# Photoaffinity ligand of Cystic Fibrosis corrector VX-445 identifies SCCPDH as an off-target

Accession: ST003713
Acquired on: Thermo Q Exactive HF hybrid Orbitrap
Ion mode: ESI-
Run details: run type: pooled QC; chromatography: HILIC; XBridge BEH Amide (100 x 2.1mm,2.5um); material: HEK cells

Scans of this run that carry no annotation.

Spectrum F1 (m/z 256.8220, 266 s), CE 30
256.823|5
236.997|3
220.870|3
220.845|100
216.989|3

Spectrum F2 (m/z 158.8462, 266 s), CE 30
158.846|100
132.071|1
92.996|2
73.943|1
68.996|2

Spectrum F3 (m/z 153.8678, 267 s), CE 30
153.868|100
112.922|2
112.313|2
85.645|2
78.525|2
75.339|2
61.380|2
56.030|2

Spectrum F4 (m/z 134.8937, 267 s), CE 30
134.894|100
99.926|4
63.558|2
53.809|2
51.420|2

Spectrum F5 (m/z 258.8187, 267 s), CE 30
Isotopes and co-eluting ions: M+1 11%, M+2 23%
258.817|4
222.842|100
220.845|49
211.797|3
180.858|5
174.999|5
154.992|4
67.058|2

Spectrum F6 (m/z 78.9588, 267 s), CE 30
78.959|100
58.620|1

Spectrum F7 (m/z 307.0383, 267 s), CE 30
286.992|3
273.128|5
271.735|4
271.062|10
270.920|3
266.987|9
229.134|100
214.926|4
199.806|4
158.060|5
154.995|4
139.019|7
137.071|7
91.055|19
83.025|5
82.017|4

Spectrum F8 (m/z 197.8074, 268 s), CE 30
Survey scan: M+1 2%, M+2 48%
197.808|80
162.839|100
160.842|36

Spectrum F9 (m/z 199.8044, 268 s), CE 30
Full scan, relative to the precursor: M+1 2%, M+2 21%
199.805|100
164.835|84
162.838|90

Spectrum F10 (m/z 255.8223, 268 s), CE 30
255.822|4
219.845|100
217.850|2

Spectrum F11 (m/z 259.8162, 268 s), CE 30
259.816|6
223.839|61
221.842|100

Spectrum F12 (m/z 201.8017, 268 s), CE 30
201.802|72
166.833|31
164.836|100

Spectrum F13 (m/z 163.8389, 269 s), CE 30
163.839|100
157.863|2
149.164|2
127.869|5
125.872|2
124.067|2
67.039|2

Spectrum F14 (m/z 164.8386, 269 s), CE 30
164.869|1
164.836|100
164.804|1

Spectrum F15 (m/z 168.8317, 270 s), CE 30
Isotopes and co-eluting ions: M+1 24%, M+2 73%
168.832|100
134.865|5
80.916|2
72.980|3

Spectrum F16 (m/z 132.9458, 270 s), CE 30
113.144|70
108.126|76
96.970|100
86.933|86
56.007|78

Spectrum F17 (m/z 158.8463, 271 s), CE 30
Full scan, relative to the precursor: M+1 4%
158.846|100
157.194|1
135.042|1
99.950|1
95.119|1
92.995|1
86.981|1
79.064|1

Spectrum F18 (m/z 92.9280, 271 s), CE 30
92.928|100
65.014|6

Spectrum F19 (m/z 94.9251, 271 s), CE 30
94.925|100
67.349|3
59.837|4
51.412|3

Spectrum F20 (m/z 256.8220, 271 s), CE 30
256.823|5
244.198|2
236.977|2
235.807|2
221.842|3
220.870|3
220.845|100
220.820|2
216.990|4
94.925|6
92.928|6
83.878|2

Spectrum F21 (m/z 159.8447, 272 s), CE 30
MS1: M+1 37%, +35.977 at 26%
159.845|100
75.795|4
73.026|3
67.325|3
63.139|3
60.206|4
52.145|4

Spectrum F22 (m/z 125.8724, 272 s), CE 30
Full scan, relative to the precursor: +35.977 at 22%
125.872|100
100.127|11
86.350|11
58.823|13

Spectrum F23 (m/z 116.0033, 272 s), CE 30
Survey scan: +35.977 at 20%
89.014|100
83.084|83
66.098|75
57.890|72

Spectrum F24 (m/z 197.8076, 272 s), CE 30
197.807|79
162.838|100
160.841|38

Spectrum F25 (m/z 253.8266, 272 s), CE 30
217.850|100
213.063|10
112.788|6
80.222|6

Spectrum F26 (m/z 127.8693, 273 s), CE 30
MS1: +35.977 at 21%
127.870|100
106.059|14
80.020|15
55.063|14

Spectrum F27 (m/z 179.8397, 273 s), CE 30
179.840|83
144.871|100
120.896|5

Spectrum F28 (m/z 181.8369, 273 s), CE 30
181.837|100
146.868|70
144.871|40
89.945|3
82.097|3
80.965|7
75.977|3

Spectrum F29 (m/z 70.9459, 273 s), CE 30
52.464|100

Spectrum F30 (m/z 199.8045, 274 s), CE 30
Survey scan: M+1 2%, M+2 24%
199.805|100
164.836|90
162.839|91

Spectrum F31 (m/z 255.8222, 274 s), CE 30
255.823|4
219.845|100

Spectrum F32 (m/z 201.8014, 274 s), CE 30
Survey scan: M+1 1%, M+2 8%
201.802|74
166.833|30
164.836|100

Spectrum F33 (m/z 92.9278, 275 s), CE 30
92.928|100
67.989|8
65.015|20

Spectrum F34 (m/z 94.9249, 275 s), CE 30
94.925|100
89.357|16
71.071|14
62.737|15

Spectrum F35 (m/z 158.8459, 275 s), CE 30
158.846|100
130.983|7
92.996|6
83.079|3
83.055|3
68.996|7

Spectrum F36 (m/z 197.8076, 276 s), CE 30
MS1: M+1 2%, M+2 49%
197.808|81
162.839|100
160.842|38

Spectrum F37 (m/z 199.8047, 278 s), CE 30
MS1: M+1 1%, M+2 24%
199.805|100
164.835|80
162.838|82
131.998|3

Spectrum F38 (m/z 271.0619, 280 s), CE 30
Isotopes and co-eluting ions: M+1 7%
271.062|52
139.019|100
95.016|5

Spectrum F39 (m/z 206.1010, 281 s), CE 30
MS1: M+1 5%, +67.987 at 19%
206.101|81
191.925|6
186.999|9
166.993|7
162.111|22
145.084|19
116.050|100
90.100|6
75.031|35
73.015|21
64.001|6
57.084|6

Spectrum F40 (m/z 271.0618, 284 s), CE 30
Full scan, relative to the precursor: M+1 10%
271.062|49
250.993|2
225.063|2
223.000|2
203.083|12
139.019|100
116.050|2
95.017|5

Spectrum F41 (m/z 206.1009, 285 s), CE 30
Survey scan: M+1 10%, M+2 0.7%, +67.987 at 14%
206.101|89
189.075|2
188.068|3
162.111|22
145.084|25
144.078|2
132.078|3
117.055|2
116.050|100
75.031|42
73.015|21

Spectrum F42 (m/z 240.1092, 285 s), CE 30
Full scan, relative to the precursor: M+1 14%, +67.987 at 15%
172.121|100
154.088|19
89.022|3
73.015|5

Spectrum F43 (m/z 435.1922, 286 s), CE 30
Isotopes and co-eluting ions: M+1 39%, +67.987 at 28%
435.192|36
358.050|5
280.026|4
228.083|72
206.101|100
172.122|6
169.939|4
162.111|9
145.085|5
132.078|5
116.050|19
112.144|4
75.032|4

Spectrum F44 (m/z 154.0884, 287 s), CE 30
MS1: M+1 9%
154.089|100
133.990|32
96.970|42
74.075|41

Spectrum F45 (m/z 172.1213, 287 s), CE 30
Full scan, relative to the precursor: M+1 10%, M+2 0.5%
172.121|67
155.091|3
154.088|100
73.015|36

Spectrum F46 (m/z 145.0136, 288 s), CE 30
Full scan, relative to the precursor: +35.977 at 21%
111.971|63
104.995|100

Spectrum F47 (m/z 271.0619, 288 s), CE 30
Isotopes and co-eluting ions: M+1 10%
271.062|61
225.065|10
203.082|26
166.992|2
163.845|2
151.052|2
139.019|100
123.985|2
116.050|4
95.017|3
67.908|2

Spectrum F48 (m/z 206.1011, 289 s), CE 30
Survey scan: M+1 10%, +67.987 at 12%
206.101|93
189.075|3
188.067|3
162.111|25
145.084|28
144.078|3
132.078|3
116.050|100
75.031|46
73.015|22

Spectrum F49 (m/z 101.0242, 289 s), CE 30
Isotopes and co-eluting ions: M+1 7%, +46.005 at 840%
63.662|100

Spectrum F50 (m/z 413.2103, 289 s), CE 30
408.495|18
360.149|18
303.349|32
207.836|100
206.101|33

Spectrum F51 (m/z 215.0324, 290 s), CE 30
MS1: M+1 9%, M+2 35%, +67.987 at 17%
198.895|32
195.006|34
194.987|100
166.991|56
119.933|23
64.078|27

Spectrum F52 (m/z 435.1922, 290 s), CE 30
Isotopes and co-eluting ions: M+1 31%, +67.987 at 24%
435.194|35
367.228|6
280.029|8
228.083|70
213.015|5
206.101|100
172.121|8
162.111|8
132.079|7
116.050|16
106.025|5
78.955|4
75.031|7
66.907|3
61.968|4

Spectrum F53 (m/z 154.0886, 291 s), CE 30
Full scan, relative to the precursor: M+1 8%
154.089|100
146.231|15
111.672|14
78.642|14
69.367|17
64.481|19
54.238|15
53.327|14

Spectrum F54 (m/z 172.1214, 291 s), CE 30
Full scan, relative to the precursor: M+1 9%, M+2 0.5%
172.121|66
155.091|2
154.088|100
97.093|2
73.015|37

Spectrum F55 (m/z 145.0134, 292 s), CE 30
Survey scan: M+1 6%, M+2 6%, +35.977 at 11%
108.908|100

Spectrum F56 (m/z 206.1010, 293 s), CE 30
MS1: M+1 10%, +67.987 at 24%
206.101|99
188.069|2
163.060|2
162.111|26
145.084|29
144.078|3
116.050|100
75.031|41
73.015|22

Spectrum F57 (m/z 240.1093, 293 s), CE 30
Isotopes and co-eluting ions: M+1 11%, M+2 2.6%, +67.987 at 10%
240.110|3
172.121|100
154.089|25
73.015|7

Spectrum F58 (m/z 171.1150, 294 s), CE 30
171.115|18
154.089|100
153.082|25
142.992|4
104.995|4
92.996|3
73.015|43
72.009|2

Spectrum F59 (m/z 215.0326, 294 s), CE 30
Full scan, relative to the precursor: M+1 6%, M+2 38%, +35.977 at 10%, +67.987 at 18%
211.982|25
194.987|100
172.053|26
166.992|63
128.995|55
107.052|25
98.887|26
98.880|28
51.942|21

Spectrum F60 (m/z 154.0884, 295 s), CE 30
154.089|39
136.051|54
126.989|12
110.071|100
94.041|17
59.014|83
